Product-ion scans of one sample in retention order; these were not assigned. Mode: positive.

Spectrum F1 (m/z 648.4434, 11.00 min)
337.104 9
648.443 999

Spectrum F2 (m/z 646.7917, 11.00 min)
117.091 207
331.212 215
337.105 999
351.227 193
380.244 330
389.251 409
409.269 319
438.289 299
438.792 197
447.292 546
467.307 453
467.808 190
496.328 263
505.334 438
525.351 301
554.371 205
563.377 456
621.417 531
643.211 205

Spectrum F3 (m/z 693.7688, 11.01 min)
158.965 68
216.923 101
218.921 36
226.952 225
352.896 27
648.109 999
648.340 25
648.443 964
648.776 567
649.115 328
649.445 119
649.774 26
690.566 33
690.789 26
691.131 44
691.463 271
691.583 21
691.796 304
692.133 215

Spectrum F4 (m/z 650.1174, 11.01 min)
648.108 917
648.443 999

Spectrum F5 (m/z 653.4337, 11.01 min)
158.963 56
226.951 133
243.941 44
337.105 999
338.108 185
339.107 22
628.762 26
629.096 27
629.424 32
648.443 44
648.781 42
649.111 56
649.444 100
649.781 368
650.116 225
650.450 107
650.640 56
650.786 37
651.454 37
653.436 106

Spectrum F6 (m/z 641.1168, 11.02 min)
117.092 381
157.105 240
175.132 278
313.199 318
331.209 315
351.226 459
371.241 372
380.246 667
380.749 289
389.251 906
409.268 866
409.770 590
438.288 884
438.791 324
447.293 791
467.310 999
467.812 360
496.331 573
496.833 341
505.337 532
525.349 382
554.370 282
563.374 256
621.421 246
638.093 409
638.438 561
638.764 302
638.951 267

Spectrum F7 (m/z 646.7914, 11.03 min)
117.092 235
331.209 219
337.104 999
351.227 243
380.247 242
389.253 399
409.269 277
438.287 451
447.291 425
467.309 318
496.328 225
505.334 373
525.351 223
563.381 309
621.420 448

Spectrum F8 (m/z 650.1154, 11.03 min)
648.109 923
648.443 999

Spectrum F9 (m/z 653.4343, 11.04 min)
158.964 64
226.952 134
243.939 36
337.105 999
338.108 202
339.107 21
629.105 21
648.447 40
648.777 57
649.108 95
649.443 94
649.781 429
650.114 295
650.448 82
650.642 71
650.788 33
653.437 86

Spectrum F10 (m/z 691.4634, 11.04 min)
129.989 22
158.964 78
216.922 130
226.951 161
265.961 36
352.897 42
648.109 823
648.442 999
648.609 25
648.779 701
649.112 285
649.448 68
649.772 26
666.789 61
667.116 50
667.460 66
667.794 97
668.121 40
691.464 427

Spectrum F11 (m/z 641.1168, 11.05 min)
117.090 477
175.133 284
313.196 276
331.212 294
342.220 239
351.226 395
371.243 253
380.246 631
380.749 302
389.250 689
409.268 855
409.772 502
438.290 999
438.792 486
447.292 730
448.297 285
467.309 897
467.810 389
496.331 685
496.832 459
505.333 386
525.351 466
554.372 218
563.376 391
621.421 304
638.097 214
638.450 468
638.948 359

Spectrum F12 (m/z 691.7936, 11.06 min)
90.976 29
129.990 21
158.965 44
216.923 98
218.918 41
226.952 224
265.960 25
294.941 25
352.899 41
362.929 21
420.883 22
648.110 999
648.445 996
648.778 516
649.112 239
649.446 101
666.776 44
667.114 41
667.457 210
667.789 200
668.125 120
668.456 47
691.798 381

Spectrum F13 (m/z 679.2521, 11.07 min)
90.977 23
129.987 26
158.963 64
200.954 25
226.952 117
337.104 551
338.107 127
365.136 999
366.137 183
648.109 313
648.444 305
648.779 268
649.110 76
649.443 32
657.442 29
677.434 36
677.476 45

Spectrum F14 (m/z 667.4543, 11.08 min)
158.965 24
226.952 40
648.110 952
648.444 999
648.779 536
649.111 211
649.449 67
664.472 21
667.456 357

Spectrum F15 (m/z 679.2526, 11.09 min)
90.977 20
129.989 23
158.964 67
200.951 32
226.950 131
270.976 24
337.106 472
338.110 139
365.136 999
366.141 235
367.141 42
648.108 381
648.444 300
648.778 177
649.121 73
649.778 21
653.106 21
657.448 47
657.771 38
677.469 56

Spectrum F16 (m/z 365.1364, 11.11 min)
90.978 946
158.964 658
226.951 279
243.100 57
363.218 50
365.137 999

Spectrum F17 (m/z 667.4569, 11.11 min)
158.965 29
226.952 51
648.110 942
648.445 912
648.779 521
649.115 210
649.448 46
664.467 35
667.456 999

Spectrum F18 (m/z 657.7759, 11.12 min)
81.032 54
117.092 67
158.964 64
216.923 63
226.953 208
265.972 54
317.171 110
318.175 55
331.204 79
351.226 52
380.249 82
380.749 54
389.254 67
409.268 103
409.773 55
438.290 123
438.792 55
447.296 58
467.320 102
467.814 58
496.331 83
525.860 57
563.375 101
621.419 64
642.112 108
642.449 66
654.439 54
657.776 999

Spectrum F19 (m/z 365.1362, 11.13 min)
90.978 999
105.032 33
158.965 593
163.077 35
226.953 208
243.098 62
365.136 971

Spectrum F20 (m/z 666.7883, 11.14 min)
158.963 51
226.950 127
438.287 22
467.312 21
648.109 924
648.445 999
648.779 450
649.114 126
649.444 22
663.464 70
664.469 55
666.785 412

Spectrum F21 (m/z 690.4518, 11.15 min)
90.978 24
158.964 48
216.921 103
218.917 21
226.951 207
265.963 27
352.898 26
648.016 22
648.108 308
648.443 314
648.776 109
649.075 27
649.112 89
649.446 23
666.784 101
667.118 119
667.456 999
667.658 23
667.792 976
668.127 810
668.461 341
668.791 103
669.122 23
686.806 21
687.468 21

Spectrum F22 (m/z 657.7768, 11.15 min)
158.964 34
175.134 29
226.953 70
265.962 45
313.202 38
317.173 120
318.181 36
337.108 33
342.221 31
351.229 40
371.237 50
380.246 93
389.252 48
409.263 109
438.287 72
438.794 36
439.294 45
447.289 64
467.312 91
467.816 38
496.324 63
496.834 52
505.339 33
553.368 29
563.375 43
632.932 31
642.108 37
657.777 999

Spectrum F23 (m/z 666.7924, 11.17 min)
158.964 84
226.953 168
380.241 38
389.250 57
409.266 53
438.290 39
447.290 49
467.307 49
496.331 30
505.335 39
525.351 34
648.109 999
648.443 856
648.777 464
649.112 118
662.927 31
663.469 160
664.468 101
666.785 817

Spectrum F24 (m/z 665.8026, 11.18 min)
117.092 70
158.964 186
226.951 441
265.961 91
313.201 75
371.241 72
389.249 150
409.273 70
438.285 104
447.292 121
467.303 93
496.329 126
505.335 137
563.375 79
621.426 122
648.111 999
648.444 819
648.782 264
662.412 73
662.535 84
663.466 506

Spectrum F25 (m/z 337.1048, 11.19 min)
267.156 32
335.183 109
337.104 999

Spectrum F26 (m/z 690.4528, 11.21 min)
226.951 40
648.108 29
666.786 43
667.116 22
667.457 912
667.793 999
668.126 634
668.458 310
668.793 112
669.132 43

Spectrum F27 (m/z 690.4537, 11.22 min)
226.953 36
666.784 20
667.120 28
667.457 939
667.792 999
668.126 697
668.460 311
668.792 103
669.129 34

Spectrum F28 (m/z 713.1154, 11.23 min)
158.966 20
216.924 41
226.949 76
265.964 51
304.975 21
401.230 26
667.102 23
667.456 999
667.692 42
667.792 887
668.126 546
668.464 298
668.542 23
668.803 98
669.138 23
691.800 22
692.139 30
709.477 40
710.002 23
710.147 21
710.488 43
710.814 206
711.142 196
711.483 179

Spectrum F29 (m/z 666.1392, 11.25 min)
158.964 354
226.951 697
351.225 279
380.244 381
389.255 432
409.266 432
409.770 270
438.286 425
438.791 293
447.291 465
467.310 446
467.811 302
496.334 501
505.332 713
525.353 287
563.380 398
621.417 539
648.109 444
648.443 397
662.563 347
663.465 999
664.473 458

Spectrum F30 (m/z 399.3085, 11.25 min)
90.977 24
129.985 112
158.960 25
265.960 29
379.321 29
396.457 78
397.334 25
397.465 68
399.308 999

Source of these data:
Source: Homo sapiens
Mass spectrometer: impact
This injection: method: C18 RP-UHPLC, positive mode, Bruker Maxis Impact; material: Stool
Project: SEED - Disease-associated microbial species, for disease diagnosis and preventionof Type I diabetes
